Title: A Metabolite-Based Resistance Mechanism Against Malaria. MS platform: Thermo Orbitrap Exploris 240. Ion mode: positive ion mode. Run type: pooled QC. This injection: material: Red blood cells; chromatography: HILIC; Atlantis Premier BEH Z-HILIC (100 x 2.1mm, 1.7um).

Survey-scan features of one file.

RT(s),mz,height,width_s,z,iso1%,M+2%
1018,896.3691,4.6e4,15,-,-,-
1019,194.1172,3.5e5,12,-,-,-
1019,845.4969,6.5e4,8,-,-,-
1019,797.4224,4.7e4,6,-,-,-
1019,888.1165,4.0e4,10,-,-,-
1020,843.7225,1.2e5,10,-,-,-
1020,841.5564,1.1e5,8,1,41,-
1020,799.0528,8.6e4,7,-,-,-
1020,844.4971,5.1e4,17,-,-,-
1020,723.4310,4.9e4,8,-,-,-
1020,769.2415,4.4e4,11,-,-,-
1020,892.5845,3.8e4,15,-,-,-
1020,210.1122,3.6e4,70,-,-,-
1020,185.9884,3.6e4,67,-,-,-
1021,759.2512,1.0e5,14,-,-,-
1021,894.2311,5.2e4,15,-,-,-
1021,131.1621,4.3e4,69,-,-,-
1022,857.8695,1.3e5,8,-,-,-
1022,842.8885,8.3e4,24,2,67,-
1022,796.3157,5.7e4,12,-,-,-
1022,893.4700,5.2e4,24,-,-,-
1022,798.6317,4.5e4,19,-,-,-
1022,723.5261,4.5e4,15,-,-,-
1022,892.3512,3.7e4,8,-,-,-
1023,757.3510,8.2e4,26,-,-,-
1023,757.4021,7.7e4,6,-,-,-
1023,896.5940,4.4e4,6,-,-,-
1023,846.7740,4.0e4,15,-,-,-
1024,841.3892,1.9e5,19,1,34,29
1024,890.8232,1.5e5,29,-,-,-
1024,798.4209,6.8e4,10,-,-,-
1024,149.9525,6.7e4,60,-,-,-
1024,796.7899,6.4e4,13,-,-,-
1024,800.3146,5.0e4,7,-,-,-
1025,844.8872,5.4e4,11,-,-,-
1025,847.1622,5.1e4,9,-,-,-
1025,863.3595,3.7e4,8,-,-,-
1026,759.5516,1.0e5,30,-,-,-
1026,796.8413,7.8e4,18,-,-,-
1026,800.2619,5.7e4,22,-,-,-
1026,896.2132,5.3e4,18,-,-,-
1026,844.9433,5.2e4,14,1,55,83
1026,844.8317,5.0e4,10,3,103,-
1026,845.6627,4.0e4,14,-,-,-
1026,851.6607,4.0e4,9,-,-,-
1027,841.2778,2.0e5,21,-,-,-
1027,890.7648,1.6e5,11,-,-,-
1027,842.7209,7.3e4,14,-,-,-
1027,843.4450,7.1e4,14,-,-,-
1027,757.1011,5.5e4,4,-,-,-
1027,840.4990,4.5e4,24,-,-,-
1027,891.4078,4.1e4,5,-,-,-
1027,268.1037,4.1e4,70,-,-,-
1027,759.8015,3.7e4,6,-,-,-
1028,779.4263,2.4e5,38,-,-,-
1028,841.2220,2.2e5,23,-,-,-
1028,779.3352,1.7e5,21,-,-,-
1028,843.6117,1.4e5,13,-,-,-
1028,845.0533,8.5e4,9,-,-,-
1028,896.5239,5.6e4,17,-,-,-
1028,715.0592,4.5e4,9,-,-,-
1028,798.3674,4.3e4,7,-,-,-
1028,862.7593,3.7e4,10,-,-,-
1028,844.4408,7.5e4,11,-,-,-
1028,714.4745,5.9e4,15,-,-,-
1028,757.4516,5.6e4,17,-,-,-
1028,723.3823,5.2e4,9,-,-,-
1028,800.5256,4.9e4,25,-,-,-
1028,802.4179,4.5e4,7,-,-,-
1028,894.1725,3.8e4,17,-,-,-
1028,226.0118,3.7e4,84,-,-,-
1029,841.3333,1.8e5,17,-,-,-
1029,890.5874,1.5e5,23,-,-,-
1029,843.5555,1.3e5,16,1,41,-
1029,890.6465,1.3e5,22,-,-,-
1029,151.0962,1.2e5,290,-,-,-
1029,759.5014,1.1e5,14,-,-,-
1029,723.2401,7.7e4,5,-,-,-
1029,896.1374,4.7e4,5,-,-,-
1029,799.7364,4.6e4,12,-,-,-
1029,842.1660,4.3e4,12,-,-,-
1029,800.1038,4.2e4,7,-,-,-
1030,843.5002,1.5e5,5,-,-,-
1030,759.3515,1.5e5,9,-,-,-
1030,723.3353,6.5e4,7,-,-,-
1030,892.2921,4.5e4,8,-,-,-
1031,796.9480,1.8e5,14,-,-,-
1031,797.1062,1.6e5,35,-,-,-
1031,799.3697,1.5e5,16,-,-,-
1031,797.4740,4.7e4,23,-,-,-
1031,844.7203,4.7e4,15,-,-,-
1031,859.6657,4.7e4,20,-,-,-
1031,889.7036,4.1e4,6,-,-,-
1031,894.1144,3.9e4,17,-,-,-
1032,797.1590,1.7e5,8,-,-,-
1032,799.2638,1.4e5,19,-,-,-
1032,173.0781,5.3e4,38,-,-,-
1032,769.0596,4.9e4,10,-,-,-
1032,896.4447,4.8e4,18,-,-,-
1032,892.9999,4.6e4,14,-,-,-
1032,840.5557,3.8e4,8,-,-,-
1032,892.4685,3.7e4,4,-,-,-
1033,194.1172,3.5e5,8,-,-,-
1033,779.7907,2.1e5,32,-,-,-
1033,841.1668,1.9e5,7,-,-,-
1033,759.3012,9.5e4,17,-,-,-
1033,844.6094,5.7e4,10,-,-,-
1033,832.1993,5.7e4,22,-,-,-
1033,797.3692,4.8e4,7,-,-,-
1033,859.7656,4.7e4,18,-,-,-
1033,882.4080,3.7e4,19,-,-,-
1033,842.9437,3.7e4,7,-,-,-
1034,893.3534,9.5e4,19,-,-,-
1034,890.4681,8.9e4,10,-,-,-
1034,891.1174,6.5e4,22,-,-,-
1034,844.6632,4.6e4,10,3,81,-
1034,892.5265,4.5e4,10,-,-,-
1034,151.9494,4.2e4,46,-,-,-
1034,862.9596,4.1e4,21,2,80,-
1035,799.1060,1.5e5,5,-,-,-
1035,757.2508,9.7e4,12,-,-,-
1035,846.0636,9.1e4,9,-,-,-
1035,798.5261,6.8e4,27,-,-,-
1035,863.0596,6.1e4,14,-,-,-
1035,842.8330,5.7e4,7,-,-,-
1035,800.1571,5.2e4,5,-,-,-
1035,798.5789,5.2e4,18,-,-,-
1035,893.5283,5.0e4,14,-,-,-
1035,859.5653,4.9e4,12,-,-,-
1035,832.4852,4.7e4,24,-,-,-
1035,843.2212,3.9e4,10,-,-,-
1035,893.5877,3.7e4,18,-,-,-
1036,890.7059,1.9e5,10,-,-,-
1036,841.6675,8.7e4,7,1,35,-
1036,780.0638,8.2e4,9,-,-,-
1036,893.1169,6.6e4,21,-,-,-
1036,798.1581,5.5e4,7,-,-,-
1036,800.4198,5.3e4,12,-,-,-
1036,758.7498,4.8e4,9,-,-,-
1036,798.7385,4.8e4,8,-,-,-
1036,863.1607,4.7e4,14,-,-,-
1036,832.1289,4.4e4,7,-,-,-
1036,858.0704,4.2e4,19,-,-,-
1037,841.4451,1.6e5,11,-,-,-
1037,797.2640,1.2e5,26,-,-,-
1037,891.0002,9.7e4,7,-,-,-
1037,890.4105,5.7e4,6,-,-,-
1037,723.2874,5.5e4,17,-,-,-
1038,797.2115,2.2e5,6,-,-,-
1038,759.6016,1.0e5,7,-,-,-
1038,843.8339,9.1e4,7,-,-,-
1038,893.4113,8.2e4,9,-,-,-
1038,757.4007,6.2e4,7,-,-,-
1038,846.2670,4.9e4,20,-,-,-
1038,798.4741,4.8e4,8,-,-,-
1038,714.9757,4.5e4,14,-,-,-
1038,841.8327,3.7e4,8,-,-,-
1039,190.9790,1.7e5,61,-,-,-
1039,192.9759,1.0e5,55,-,-,-
1039,723.2395,6.1e4,6,-,-,-
1039,723.4788,5.8e4,7,-,-,-
1039,840.3885,5.6e4,6,-,-,-
1039,844.0564,3.8e4,12,3,121,-
1040,723.3838,5.1e4,8,-,-,-
1040,894.0552,4.8e4,7,-,-,-
1041,194.1172,3.6e5,17,-,-,-
1041,374.3008,6.6e4,93,-,-,-
1041,832.2706,5.0e4,31,-,-,-
1041,799.6338,4.8e4,7,-,-,-
1041,892.9998,4.4e4,7,-,-,-
1041,889.8227,4.2e4,9,-,-,-
1041,840.6085,4.2e4,7,-,-,-
1041,847.0530,4.1e4,9,-,-,-
1041,194.9747,6.9e4,66,-,-,-
1041,832.3426,5.5e4,12,-,-,-
1041,115.0864,5.2e4,62,-,-,-
1041,799.0001,4.1e4,7,-,-,-
1041,832.5572,3.7e4,6,-,-,-
1042,896.2902,5.4e4,35,-,-,-
1042,217.1042,3.8e4,44,-,-,-
1043,896.1369,4.8e4,6,-,-,-
1043,893.8191,3.7e4,6,-,-,-
1045,896.0599,3.7e4,4,-,-,-
1045,896.3681,3.6e4,13,-,-,-
1049,196.1540,4.2e4,66,-,-,-
1050,157.1333,9.7e4,106,-,-,-
1053,113.1071,4.1e5,323,-,-,-
1055,115.1228,4.3e5,17,1,8,-
1055,184.1805,1.6e5,43,1,13,-
1055,144.1381,4.4e4,43,-,-,-
1055,117.1384,4.3e4,36,-,-,-
1056,143.1541,6.9e4,30,-,-,-
1056,156.1493,5.1e4,33,-,-,-
1059,210.1962,4.5e4,120,-,-,-
1063,167.1540,1.4e5,30,1,13,-
1063,159.1489,5.2e4,38,-,-,-
1064,112.0948,5.2e4,51,-,-,-
1067,111.0915,4.8e5,42,-,-,-
1067,194.1172,2.6e5,43,-,-,-
1126,74.0948,8.0e4,7,-,-,-
1128,85.0758,4.2e5,4,-,-,-
1128,98.0710,1.1e5,4,-,-,-
1138,76.0391,2.9e5,127,-,-,-
1140,194.1172,1.6e5,17,-,-,-
1173,60.0443,4.5e5,60,-,-,-
1180,60.0442,4.9e5,8,-,-,-
1193,194.1172,1.7e5,18,-,-,-
